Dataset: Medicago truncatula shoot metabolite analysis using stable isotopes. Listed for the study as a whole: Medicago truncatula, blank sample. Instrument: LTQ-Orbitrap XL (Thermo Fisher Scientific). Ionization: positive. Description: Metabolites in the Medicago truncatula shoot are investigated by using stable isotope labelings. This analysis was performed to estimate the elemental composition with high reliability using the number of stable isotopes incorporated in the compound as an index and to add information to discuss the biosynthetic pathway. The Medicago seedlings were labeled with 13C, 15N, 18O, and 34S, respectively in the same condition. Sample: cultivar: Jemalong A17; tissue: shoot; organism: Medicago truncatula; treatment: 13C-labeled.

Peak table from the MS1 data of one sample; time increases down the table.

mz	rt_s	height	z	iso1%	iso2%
669.847	1542	2.0e5	2	90	-
1294.719	1542	1.3e5	1	122	-
266.103	1542	1.3e5	-	-	-
668.342	1542	1.3e5	2	110	-
973.466	1544	3.2e5	1	44	17
587.236	1547	6.3e5	2	55	-
519.332	1547	4.7e5	1	36	-
478.287	1547	4.2e5	-	-	-
1003.476	1547	3.9e5	1	53	-
479.290	1547	3.9e5	-	-	-
857.418	1547	2.9e5	1	47	-
1157.500	1547	2.9e5	1	55	-
480.294	1547	2.6e5	-	-	-
695.365	1547	2.6e5	-	-	-
989.461	1547	2.2e5	1	56	21
1180.576	1547	1.8e5	1	67	-
473.327	1547	1.5e5	1	33	-
126.169	1547	1.3e5	-	-	-
800.266	1549	5.6e5	-	-	-
801.270	1549	5.5e5	1	78	45
826.263	1549	5.4e5	-	-	-
799.263	1549	4.6e5	-	-	-
825.260	1549	4.4e5	-	-	-
769.162	1549	3.5e5	1	48	30
798.260	1549	3.5e5	-	-	-
824.257	1549	3.4e5	-	-	-
823.253	1549	3.0e5	-	-	-
797.256	1549	2.3e5	-	-	-
822.250	1549	2.0e5	-	-	-
805.193	1549	1.9e5	1	80	62
796.253	1549	1.7e5	-	-	-
821.247	1549	1.6e5	-	-	-
775.182	1549	1.4e5	1	63	51
795.250	1549	1.3e5	-	-	-
808.203	1549	1.2e5	-	-	-
799.173	1551	2.8e5	-	-	-
800.176	1551	2.4e5	1	57	51
1214.599	1551	1.5e5	1	93	-
804.190	1551	1.3e5	-	-	-
671.853	1551	1.3e5	2	79	-
803.186	1551	1.2e5	-	-	-
1319.773	1551	1.2e5	1	116	90
1091.529	1553	4.4e5	1	59	25
1240.598	1553	3.0e5	1	66	35
1223.571	1553	2.7e5	1	64	33
1136.680	1553	2.1e5	1	91	76
959.486	1553	1.8e5	-	-	-
1134.673	1553	1.6e5	1	109	-
1133.670	1553	1.3e5	-	-	-
1162.677	1555	1.7e5	1	112	107
654.374	1555	1.6e5	-	-	-
1269.725	1555	1.4e5	1	121	-
1161.674	1555	1.4e5	-	-	-
655.845	1555	1.2e5	2	102	-
657.384	1558	3.0e5	2	80	-
655.879	1558	2.9e5	2	100	-
1310.751	1558	1.6e5	-	-	-
1312.757	1558	1.5e5	1	115	89
406.239	1560	5.8e5	-	-	-
407.243	1560	5.3e5	-	-	-
390.216	1560	4.5e5	-	-	-
389.213	1560	4.5e5	-	-	-
405.236	1560	4.4e5	-	-	-
408.246	1560	3.7e5	-	-	-
388.209	1560	3.7e5	-	-	-
450.265	1560	3.4e5	-	-	-
452.272	1560	3.2e5	-	-	-
451.269	1560	3.1e5	-	-	-
404.232	1560	3.0e5	-	-	-
391.219	1560	2.8e5	1	26	-
387.206	1560	2.6e5	-	-	-
449.262	1560	2.0e5	-	-	-
403.229	1560	1.9e5	-	-	-
453.276	1560	1.9e5	-	-	-
411.195	1560	1.8e5	-	-	-
468.245	1560	1.7e5	-	-	-
469.248	1560	1.7e5	-	-	-
470.251	1560	1.7e5	-	-	-
467.241	1560	1.6e5	-	-	-
386.203	1560	1.6e5	-	-	-
412.198	1560	1.5e5	-	-	-
471.255	1560	1.5e5	-	-	-
466.238	1560	1.5e5	-	-	-
410.191	1560	1.2e5	-	-	-
371.202	1560	1.2e5	-	-	-
465.235	1560	1.2e5	-	-	-
402.226	1560	1.2e5	-	-	-
971.450	1562	6.3e5	1	47	-
988.477	1562	1.3e5	-	-	-
1127.490	1565	5.1e5	1	54	23
827.408	1565	4.2e5	1	47	-
677.354	1565	4.0e5	1	35	-
1150.566	1565	2.4e5	1	62	-
631.349	1565	2.3e5	1	36	-
592.745	1565	2.2e5	2	81	-
105.091	1565	1.6e5	-	-	-
649.359	1565	1.4e5	-	-	-
226.589	1567	2.3e5	-	-	-
226.088	1567	1.2e5	-	-	-
417.130	1567	1.2e5	-	-	-
